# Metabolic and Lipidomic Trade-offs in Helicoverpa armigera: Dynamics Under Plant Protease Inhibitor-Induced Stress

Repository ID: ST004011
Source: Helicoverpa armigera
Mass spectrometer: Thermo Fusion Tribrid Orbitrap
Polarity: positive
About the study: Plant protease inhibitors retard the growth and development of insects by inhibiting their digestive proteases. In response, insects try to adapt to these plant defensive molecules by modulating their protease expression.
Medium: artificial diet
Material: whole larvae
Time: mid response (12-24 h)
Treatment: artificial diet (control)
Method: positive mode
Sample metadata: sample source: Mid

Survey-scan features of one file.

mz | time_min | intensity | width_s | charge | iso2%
890.849 | 14.68 | 8.2e5 | 12 | - | -
880.467 | 14.68 | 6.2e5 | 12 | - | -
866.163 | 14.68 | 5.7e5 | 12 | - | -
939.817 | 14.68 | 5.4e5 | 12 | - | -
1036.866 | 14.68 | 5.4e5 | 7 | - | -
891.837 | 14.68 | 4.8e5 | 12 | - | -
935.790 | 14.68 | 4.3e5 | 14 | - | -
961.803 | 14.71 | 4.6e5 | 12 | - | -
783.726 | 14.71 | 3.9e5 | 9 | - | -
972.859 | 14.77 | 6.9e5 | 14 | - | -
948.857 | 14.82 | 5.3e5 | 38 | 1 | -
854.729 | 14.85 | 6.6e5 | 17 | - | -
218.949 | 14.85 | 5.3e5 | 17 | - | -
212.191 | 14.85 | 2.4e5 | 14 | - | -
225.202 | 14.88 | 7.6e5 | 14 | - | -
936.801 | 14.88 | 6.7e5 | 15 | 1 | -
225.449 | 14.88 | 5.3e5 | 15 | - | -
578.522 | 14.88 | 4.8e5 | 26 | - | -
225.453 | 14.88 | 3.5e5 | 15 | - | -
218.945 | 14.91 | 8.7e5 | 15 | - | -
947.731 | 14.91 | 3.3e5 | 14 | - | -
978.832 | 14.91 | 3.3e5 | 10 | - | -
874.865 | 14.94 | 8.1e5 | 14 | - | -
882.508 | 14.94 | 6.1e5 | 15 | - | -
962.817 | 14.94 | 6.0e5 | 15 | 1 | -
867.164 | 14.94 | 5.3e5 | 14 | - | -
975.878 | 14.94 | 4.5e5 | 14 | - | -
203.085 | 14.94 | 3.4e5 | 14 | - | -
1012.865 | 14.96 | 3.7e5 | 17 | - | -
974.876 | 15.02 | 8.3e5 | 8 | - | -
893.757 | 15.02 | 4.5e5 | 10 | - | -
940.831 | 15.05 | 4.3e5 | 14 | 1 | -
844.681 | 15.05 | 3.3e5 | 42 | - | -
603.535 | 15.08 | 8.4e5 | 17 | - | -
856.746 | 15.11 | 7.5e5 | 22 | - | -
988.892 | 15.11 | 2.1e5 | 12 | - | -
219.202 | 15.13 | 5.1e5 | 16 | - | -
938.817 | 15.13 | 4.8e5 | 21 | 1 | -
438.379 | 15.13 | 1.6e5 | 16 | - | -
219.199 | 15.16 | 7.3e5 | 17 | 2 | -
903.751 | 15.16 | 3.6e5 | 17 | - | -
907.830 | 15.16 | 3.3e5 | 10 | - | -
219.453 | 15.16 | 2.5e5 | 17 | - | -
212.946 | 15.16 | 1.1e5 | 10 | - | -
225.702 | 15.19 | 4.9e5 | 16 | 2 | -
219.449 | 15.19 | 4.4e5 | 19 | - | -
225.953 | 15.19 | 3.0e5 | 16 | - | -
225.706 | 15.19 | 2.7e5 | 14 | - | -
225.957 | 15.19 | 1.7e5 | 12 | - | -
222.415 | 15.19 | 1.3e5 | 9 | - | -
964.835 | 15.22 | 3.3e5 | 14 | - | -
857.751 | 15.22 | 3.2e5 | 32 | - | -
950.746 | 15.22 | 2.9e5 | 21 | - | -
894.829 | 15.22 | 2.6e5 | 16 | - | -
1014.882 | 15.22 | 2.2e5 | 21 | - | -
897.730 | 15.22 | 1.9e5 | 16 | - | -
884.805 | 15.25 | 1.9e5 | 12 | - | -
1177.011 | 15.25 | 1.6e5 | 12 | - | -
829.728 | 15.25 | 1.5e5 | 10 | - | -
933.789 | 15.28 | 5.0e5 | 19 | 1 | -
976.890 | 15.28 | 5.0e5 | 16 | 1 | -
975.759 | 15.28 | 2.7e5 | 21 | 1 | -
467.301 | 15.28 | 1.6e5 | 10 | - | -
895.775 | 15.31 | 4.8e5 | 10 | - | -
949.743 | 15.31 | 3.5e5 | 30 | - | -
921.790 | 15.31 | 3.2e5 | 10 | - | -
869.758 | 15.31 | 2.2e5 | 25 | - | -
845.684 | 15.31 | 1.8e5 | 30 | - | -
1039.904 | 15.31 | 1.3e5 | 11 | - | -
898.736 | 15.34 | 1.2e5 | 16 | - | -
990.905 | 15.37 | 2.1e5 | 11 | - | -
941.836 | 15.37 | 1.4e5 | 10 | - | -
896.773 | 15.40 | 7.7e5 | 16 | - | -
968.863 | 15.40 | 6.3e5 | 12 | 1 | -
886.823 | 15.40 | 5.8e5 | 21 | 1 | -
977.776 | 15.40 | 4.6e5 | 16 | - | -
605.551 | 15.40 | 3.9e5 | 11 | - | -
951.757 | 15.40 | 3.4e5 | 11 | 1 | -
1016.923 | 15.40 | 2.4e5 | 12 | - | -
967.854 | 15.40 | 2.3e5 | 9 | - | -
870.760 | 15.40 | 2.3e5 | 18 | - | -
226.457 | 15.40 | 2.0e5 | 11 | - | -
219.706 | 15.40 | 1.9e5 | 12 | - | -
966.848 | 15.40 | 1.9e5 | 14 | - | -
219.953 | 15.40 | 1.7e5 | 12 | - | -
526.431 | 15.40 | 1.7e5 | 14 | - | -
219.956 | 15.40 | 1.6e5 | 11 | - | -
570.458 | 15.40 | 1.4e5 | 148 | - | -
922.792 | 15.40 | 1.4e5 | 23 | - | -
665.461 | 15.40 | 1.2e5 | 139 | - | -
1179.027 | 15.42 | 2.8e5 | 16 | 1 | -
226.206 | 15.42 | 2.8e5 | 12 | - | -
219.702 | 15.42 | 2.6e5 | 14 | - | -
1153.011 | 15.42 | 2.0e5 | 12 | 1 | -
1042.912 | 15.42 | 1.7e5 | 16 | - | -
925.763 | 15.42 | 1.6e5 | 32 | - | -
232.710 | 15.42 | 1.3e5 | 12 | - | -
964.890 | 15.42 | 1.0e5 | 16 | - | -
226.460 | 15.42 | 8.8e4 | 14 | - | -
816.648 | 15.42 | 8.6e4 | 18 | - | -
496.421 | 15.42 | 7.2e4 | 14 | - | -
904.874 | 15.45 | 3.9e5 | 14 | - | -
930.903 | 15.45 | 2.1e5 | 11 | - | -
804.779 | 15.45 | 2.1e5 | 12 | - | -
226.210 | 15.45 | 1.4e5 | 16 | - | -
991.910 | 15.45 | 1.1e5 | 18 | - | -
905.765 | 15.48 | 1.7e5 | 9 | - | -
860.806 | 15.48 | 1.6e5 | 16 | 1 | -
961.820 | 15.51 | 6.6e5 | 20 | 1 | -
978.906 | 15.51 | 2.4e5 | 20 | 1 | -
858.761 | 15.51 | 1.7e5 | 20 | 1 | -
1126.994 | 15.51 | 1.6e5 | 14 | - | -
1043.915 | 15.51 | 1.4e5 | 12 | - | -
1016.894 | 15.51 | 1.3e5 | 14 | - | -
1003.790 | 15.51 | 1.3e5 | 14 | - | -
1019.749 | 15.51 | 1.2e5 | 11 | - | -
967.747 | 15.51 | 9.7e4 | 16 | - | -
1045.762 | 15.51 | 8.8e4 | 11 | - | -
831.800 | 15.51 | 8.0e4 | 9 | - | -
924.750 | 15.51 | 7.0e4 | 13 | - | -
1004.918 | 15.54 | 5.4e5 | 26 | 1 | 19
867.822 | 15.54 | 4.9e5 | 14 | 1 | -
912.837 | 15.54 | 2.1e5 | 11 | 1 | -
1087.000 | 15.54 | 1.3e5 | 7 | 1 | -
540.447 | 15.54 | 8.7e4 | 134 | - | -
1032.951 | 15.54 | 8.6e4 | 9 | - | -
830.797 | 15.54 | 8.5e4 | 14 | - | -
923.804 | 15.57 | 5.9e5 | 14 | 1 | -
897.791 | 15.57 | 2.9e5 | 9 | - | -
926.767 | 15.57 | 1.4e5 | 20 | - | -
856.812 | 15.57 | 1.1e5 | 9 | 1 | -
842.663 | 15.57 | 8.3e4 | 34 | - | -
1068.936 | 15.57 | 6.6e4 | 9 | - | -
429.373 | 15.57 | 5.6e4 | 31 | - | -
1008.897 | 15.57 | 5.4e4 | 11 | - | -
975.835 | 15.60 | 3.1e5 | 18 | - | -
997.895 | 15.60 | 1.5e5 | 14 | - | -
512.416 | 15.60 | 5.8e4 | 137 | - | -
1075.000 | 15.60 | 4.2e4 | 7 | - | -
888.839 | 15.63 | 5.1e5 | 20 | 1 | -
976.839 | 15.63 | 3.1e5 | 13 | - | -
949.820 | 15.63 | 2.3e5 | 14 | 1 | -
862.823 | 15.63 | 2.0e5 | 16 | 1 | -
438.379 | 15.63 | 1.4e5 | 132 | - | -
836.807 | 15.63 | 8.1e4 | 11 | 1 | -
322.295 | 15.63 | 4.3e4 | 7 | - | -
914.854 | 15.66 | 3.4e5 | 18 | 1 | -
1155.027 | 15.66 | 2.4e5 | 14 | 1 | -
1181.041 | 15.66 | 1.8e5 | 18 | 1 | -
996.896 | 15.66 | 1.4e5 | 16 | - | -
979.788 | 15.66 | 1.1e5 | 5 | - | -
1101.015 | 15.66 | 4.4e4 | 13 | 1 | -
1160.985 | 15.66 | 3.9e4 | 18 | - | -
932.920 | 15.69 | 2.0e5 | 13 | - | -
883.842 | 15.69 | 1.3e5 | 15 | - | -
1129.011 | 15.69 | 1.3e5 | 14 | 1 | -
1005.806 | 15.69 | 1.1e5 | 9 | 1 | -
932.793 | 15.69 | 1.0e5 | 15 | - | -
1031.823 | 15.69 | 5.5e4 | 15 | 1 | -
1102.995 | 15.69 | 5.4e4 | 11 | - | -
1044.928 | 15.69 | 4.7e4 | 15 | - | -
226.710 | 15.69 | 4.6e4 | 11 | - | -
226.714 | 15.69 | 4.1e4 | 11 | - | -
996.782 | 15.69 | 4.0e4 | 11 | - | -
354.336 | 15.69 | 3.9e4 | 13 | - | -
239.969 | 15.69 | 3.5e4 | 11 | - | -
233.214 | 15.72 | 8.6e4 | 13 | - | -
959.825 | 15.72 | 8.4e4 | 16 | - | -
239.718 | 15.72 | 5.1e4 | 11 | - | -
1020.895 | 15.72 | 5.0e4 | 20 | - | -
233.465 | 15.72 | 4.9e4 | 11 | - | -
233.218 | 15.72 | 4.8e4 | 13 | - | -
1090.019 | 15.72 | 4.5e4 | 13 | - | -
814.633 | 15.72 | 4.4e4 | 64 | - | -
233.469 | 15.72 | 3.9e4 | 9 | - | -
894.798 | 15.72 | 3.5e4 | 22 | - | -
527.435 | 15.75 | 4.0e4 | 29 | - | -
327.253 | 15.75 | 3.5e4 | 13 | - | -
408.368 | 15.75 | 3.4e4 | 119 | - | -
339.289 | 15.75 | 3.3e4 | 13 | - | -
1012.914 | 15.78 | 3.7e5 | 13 | - | -
953.795 | 15.78 | 1.7e5 | 20 | 1 | -
1070.943 | 15.78 | 5.4e4 | 15 | 1 | -
832.812 | 15.81 | 2.2e5 | 16 | 1 | -
927.779 | 15.81 | 1.4e5 | 18 | 1 | -
979.812 | 15.81 | 1.2e5 | 15 | 1 | -
1005.828 | 15.81 | 1.0e5 | 15 | 1 | -
1015.867 | 15.81 | 1.0e5 | 16 | 1 | -
1096.960 | 15.81 | 5.8e4 | 15 | 1 | -
1033.957 | 15.81 | 4.5e4 | 13 | - | -
850.823 | 15.81 | 4.5e4 | 15 | - | -
851.826 | 15.81 | 4.3e4 | 7 | - | -
828.685 | 15.81 | 3.8e4 | 27 | - | -
1057.838 | 15.81 | 3.7e4 | 7 | 1 | -
925.821 | 15.84 | 5.1e5 | 13 | 1 | 20
895.853 | 15.84 | 3.0e5 | 13 | 1 | -
858.828 | 15.84 | 1.1e5 | 15 | 1 | -
976.909 | 15.84 | 9.4e4 | 11 | - | -
1001.916 | 15.84 | 9.0e4 | 13 | - | -
967.810 | 15.84 | 9.0e4 | 11 | 1 | -
447.347 | 15.84 | 5.7e4 | 127 | - | -
919.809 | 15.84 | 5.4e4 | 20 | 1 | -
893.794 | 15.84 | 5.2e4 | 18 | - | -
336.326 | 15.84 | 4.6e4 | 116 | - | -
429.388 | 15.84 | 4.0e4 | 74 | - | -
556.357 | 15.84 | 3.7e4 | 13 | - | -
1157.040 | 15.87 | 1.3e5 | 16 | 1 | 34
744.554 | 15.87 | 4.0e4 | 22 | - | -
890.854 | 15.90 | 1.9e5 | 15 | 1 | 21
1003.867 | 15.90 | 1.6e5 | 11 | 1 | -
1183.057 | 15.90 | 1.0e5 | 18 | 1 | 64
1131.025 | 15.90 | 8.1e4 | 15 | 1 | -
1025.925 | 15.90 | 5.3e4 | 16 | - | -
1163.000 | 15.90 | 4.8e4 | 13 | - | -
820.812 | 15.90 | 4.7e4 | 13 | - | -
1161.997 | 15.90 | 3.9e4 | 11 | - | -
922.829 | 15.90 | 3.4e4 | 16 | - | -
916.869 | 15.94 | 2.5e5 | 15 | 1 | -
864.839 | 15.94 | 8.7e4 | 13 | 1 | -
1024.926 | 15.94 | 4.6e4 | 13 | - | -
334.303 | 15.94 | 3.7e4 | 18 | - | -
327.253 | 15.94 | 3.4e4 | 96 | - | -
897.773 | 15.97 | 2.5e5 | 11 | - | -
384.347 | 15.97 | 1.9e5 | 158 | - | -
485.290 | 15.97 | 1.4e5 | 9 | - | -
955.811 | 15.97 | 1.3e5 | 18 | - | -
502.316 | 15.97 | 1.0e5 | 9 | - | -
1038.944 | 15.97 | 1.0e5 | 15 | - | -
844.740 | 15.97 | 6.4e4 | 26 | - | -
820.740 | 15.97 | 6.3e4 | 9 | - | -
265.180 | 15.97 | 3.9e4 | 116 | - | -
1101.826 | 15.97 | 3.7e4 | 9 | - | -
512.504 | 15.97 | 3.4e4 | 29 | - | -
910.872 | 16.00 | 3.1e5 | 13 | 1 | -
1039.943 | 16.00 | 1.2e5 | 16 | 1 | -
986.850 | 16.00 | 7.7e4 | 11 | - | -
1059.854 | 16.00 | 6.8e4 | 11 | 1 | -
1033.837 | 16.00 | 4.7e4 | 15 | 1 | -
354.235 | 16.00 | 3.6e4 | 40 | - | -
240.226 | 16.00 | 3.5e4 | 11 | - | -
858.695 | 16.00 | 3.3e4 | 24 | - | -
240.473 | 16.00 | 3.3e4 | 11 | - | -
1017.882 | 16.03 | 3.0e5 | 22 | 1 | -
981.825 | 16.03 | 2.3e5 | 18 | 1 | -
428.385 | 16.03 | 1.4e5 | 138 | - | -
960.837 | 16.03 | 1.2e5 | 15 | 1 | -
311.185 | 16.03 | 8.4e4 | 137 | - | -
1098.975 | 16.03 | 7.6e4 | 11 | 1 | -
921.825 | 16.03 | 5.6e4 | 20 | - | -
279.093 | 16.03 | 4.9e4 | 125 | - | -
240.222 | 16.03 | 4.5e4 | 13 | - | -
1072.959 | 16.03 | 4.4e4 | 9 | - | -
282.279 | 16.03 | 3.5e4 | 15 | - | -
1007.843 | 16.06 | 2.0e5 | 18 | 1 | -
956.814 | 16.06 | 8.3e4 | 20 | 1 | -
860.843 | 16.09 | 1.8e5 | 16 | 1 | -
353.232 | 16.12 | 1.1e5 | 150 | - | -
1160.059 | 16.12 | 4.3e4 | 15 | - | -
1133.042 | 16.12 | 3.9e4 | 11 | - | -
1186.076 | 16.12 | 3.7e4 | 24 | - | -
979.867 | 16.15 | 7.1e5 | 16 | 1 | -
953.851 | 16.15 | 6.5e5 | 16 | 1 | 24
923.884 | 16.15 | 4.1e5 | 15 | 1 | 7
1005.882 | 16.15 | 2.8e5 | 16 | 1 | -
927.836 | 16.15 | 1.0e5 | 16 | - | -
505.862 | 16.15 | 4.2e4 | 99 | - | -
391.284 | 16.18 | 1.6e5 | 123 | - | -
969.826 | 16.18 | 7.7e4 | 13 | 1 | -
995.842 | 16.18 | 5.0e4 | 16 | 1 | -
1026.943 | 16.24 | 1.5e5 | 16 | 1 | -
918.885 | 16.24 | 6.9e4 | 13 | 1 | -
419.315 | 16.24 | 3.8e4 | 116 | - | -
892.870 | 16.24 | 3.5e4 | 11 | - | -
1031.898 | 16.27 | 3.5e4 | 13 | - | -
937.899 | 16.30 | 6.3e5 | 13 | 1 | 6
983.841 | 16.30 | 2.0e5 | 17 | 1 | 23
1009.857 | 16.30 | 1.4e5 | 17 | 1 | 34
1067.975 | 16.30 | 4.4e4 | 17 | - | -
1019.898 | 16.33 | 4.4e5 | 17 | 1 | -
942.855 | 16.33 | 1.1e5 | 15 | 1 | -
1066.977 | 16.33 | 3.6e4 | 15 | - | -
1040.959 | 16.36 | 4.6e5 | 15 | 1 | -
1045.914 | 16.36 | 1.1e5 | 17 | 1 | -
888.875 | 16.42 | 1.4e5 | 15 | 1 | 21
903.741 | 16.42 | 1.1e5 | 94 | - | -
1002.943 | 16.45 | 8.0e5 | 17 | 1 | -
981.882 | 16.45 | 3.4e5 | 17 | 1 | 24
740.765 | 16.45 | 5.0e4 | 105 | - | -
1034.918 | 16.45 | 4.0e4 | 17 | - | -
997.857 | 16.45 | 3.7e4 | 13 | 1 | -
1007.898 | 16.49 | 2.2e5 | 15 | 1 | -
1028.959 | 16.49 | 2.0e5 | 18 | 1 | -
1054.974 | 16.49 | 9.6e4 | 20 | 1 | -
400.827 | 16.49 | 3.6e4 | 96 | - | -
877.725 | 16.52 | 1.1e5 | 96 | - | -
901.726 | 16.52 | 5.4e4 | 90 | - | -
853.726 | 16.52 | 4.3e4 | 105 | - | -
925.798 | 16.52 | 3.5e4 | 35 | - | -
952.918 | 16.55 | 5.8e4 | 20 | - | -
1033.914 | 16.55 | 5.6e4 | 20 | - | -
1051.000 | 16.55 | 4.5e4 | 11 | 1 | -
593.598 | 16.58 | 6.7e4 | 119 | - | -
1195.125 | 16.58 | 4.9e4 | 13 | 1 | -
565.567 | 16.61 | 1.7e5 | 130 | - | -
995.897 | 16.64 | 4.0e5 | 15 | 1 | 24
1011.873 | 16.64 | 5.2e4 | 13 | 1 | -
1042.974 | 16.67 | 4.7e5 | 13 | 1 | -
872.711 | 16.67 | 4.5e5 | 44 | 1 | 17
1021.913 | 16.67 | 3.1e5 | 15 | 1 | -
1047.929 | 16.67 | 1.4e5 | 13 | 1 | -
480.840 | 16.67 | 5.9e4 | 103 | - | -
1068.990 | 16.70 | 1.5e5 | 17 | 1 | -
407.332 | 16.70 | 8.6e4 | 94 | - | -
538.539 | 16.70 | 5.2e4 | 127 | - | -
548.504 | 16.70 | 4.8e4 | 99 | 1 | -
469.329 | 16.70 | 3.6e4 | 90 | - | -
1073.945 | 16.70 | 3.6e4 | 17 | 1 | -
742.762 | 16.76 | 4.8e4 | 96 | - | -
890.890 | 16.79 | 4.0e5 | 15 | 1 | 19
1004.958 | 16.82 | 2.6e5 | 17 | 1 | 31
1030.974 | 16.82 | 1.7e5 | 19 | 1 | -
1083.005 | 16.82 | 9.5e4 | 15 | 1 | -
1009.914 | 16.82 | 7.8e4 | 19 | 1 | 32
1035.930 | 16.82 | 4.7e4 | 19 | 1 | -
433.256 | 16.82 | 3.8e4 | 99 | - | -
1056.989 | 16.86 | 1.1e5 | 21 | 1 | -
573.850 | 16.86 | 4.7e4 | 96 | - | -
1014.712 | 16.86 | 4.0e4 | 88 | - | -
1061.945 | 16.86 | 3.4e4 | 15 | 1 | -
410.856 | 16.89 | 1.3e5 | 99 | - | -
672.777 | 16.89 | 4.9e4 | 99 | - | -
606.787 | 16.89 | 4.8e4 | 92 | - | -
777.813 | 16.95 | 3.6e4 | 94 | - | -
406.329 | 16.98 | 3.4e5 | 97 | - | -
413.266 | 16.98 | 1.6e5 | 85 | - | -
537.535 | 16.98 | 1.3e5 | 117 | - | -
478.843 | 16.98 | 9.6e4 | 103 | - | -
412.853 | 16.98 | 7.8e4 | 101 | - | -
708.495 | 16.98 | 7.2e4 | 88 | 1 | -
810.750 | 16.98 | 5.0e4 | 101 | - | -
876.741 | 16.98 | 4.9e4 | 97 | - | -
946.724 | 16.98 | 4.5e4 | 94 | - | -
342.868 | 16.98 | 4.2e4 | 112 | - | -
538.799 | 16.98 | 4.0e4 | 90 | - | -
402.824 | 16.98 | 3.7e4 | 101 | - | -
441.297 | 16.98 | 3.7e4 | 79 | - | -
1018.974 | 17.01 | 3.6e5 | 15 | 1 | 28
905.757 | 17.01 | 1.2e5 | 96 | - | -
1023.929 | 17.01 | 1.2e5 | 15 | 1 | -
641.838 | 17.01 | 4.0e4 | 94 | - | -
1044.990 | 17.04 | 2.7e5 | 15 | 1 | 29
482.405 | 17.04 | 1.1e5 | 143 | - | -
898.727 | 17.04 | 1.1e5 | 46 | 1 | 17
1049.945 | 17.04 | 8.3e4 | 18 | 1 | 28
1075.960 | 17.04 | 3.7e4 | 18 | 1 | -
705.583 | 17.04 | 3.6e4 | 110 | - | -
1071.005 | 17.07 | 1.5e5 | 15 | 1 | -
685.436 | 17.07 | 1.4e5 | 83 | - | -
1097.021 | 17.07 | 1.0e5 | 26 | 1 | -
254.172 | 17.07 | 4.3e4 | 99 | - | -
276.196 | 17.10 | 4.2e4 | 127 | - | -
709.825 | 17.10 | 3.7e4 | 112 | - | -
536.802 | 17.13 | 3.6e4 | 99 | - | -
616.815 | 17.17 | 7.5e4 | 97 | - | -
566.570 | 17.17 | 7.2e4 | 126 | - | -
944.727 | 17.17 | 3.6e4 | 97 | - | -
1059.005 | 17.20 | 1.6e5 | 16 | 1 | 30
1111.037 | 17.20 | 9.5e4 | 15 | 1 | 36
1085.021 | 17.20 | 9.0e4 | 16 | 1 | 33
686.439 | 17.20 | 7.1e4 | 79 | 1 | -
1032.990 | 17.20 | 6.1e4 | 18 | 1 | 38
604.790 | 17.20 | 5.0e4 | 105 | - | -
1012.715 | 17.20 | 4.3e4 | 77 | - | -
414.269 | 17.23 | 4.4e4 | 79 | - | -
1063.961 | 17.23 | 4.4e4 | 15 | 1 | -
707.491 | 17.26 | 1.5e5 | 90 | - | -
674.774 | 17.26 | 4.4e4 | 108 | - | -
1125.052 | 17.26 | 3.9e4 | 18 | 1 | -
1089.976 | 17.26 | 3.3e4 | 16 | - | -
1099.036 | 17.29 | 9.6e4 | 26 | 1 | 37
808.754 | 17.32 | 4.2e4 | 94 | - | -
437.875 | 17.32 | 4.2e4 | 112 | - | -
845.800 | 17.38 | 3.4e4 | 96 | - | -
546.831 | 17.41 | 1.2e5 | 103 | - | -
1073.021 | 17.41 | 7.5e4 | 26 | 1 | 32
1048.009 | 17.41 | 5.0e4 | 15 | - | -
682.806 | 17.44 | 1.3e5 | 99 | - | -
750.794 | 17.44 | 1.2e5 | 88 | - | -
886.768 | 17.44 | 9.2e4 | 88 | - | -
1082.699 | 17.44 | 3.3e4 | 74 | - | -
352.897 | 17.47 | 2.0e5 | 108 | - | -
614.818 | 17.47 | 1.3e5 | 99 | - | -
684.803 | 17.47 | 9.1e4 | 94 | - | -
548.828 | 17.47 | 8.3e4 | 97 | - | -
752.790 | 17.47 | 8.3e4 | 99 | - | -
756.807 | 17.47 | 3.6e4 | 72 | - | -
913.788 | 17.47 | 3.4e4 | 72 | - | -
587.549 | 17.50 | 5.5e4 | 59 | - | -
559.517 | 17.50 | 4.2e4 | 66 | - | -
790.801 | 17.50 | 4.0e4 | 46 | - | -
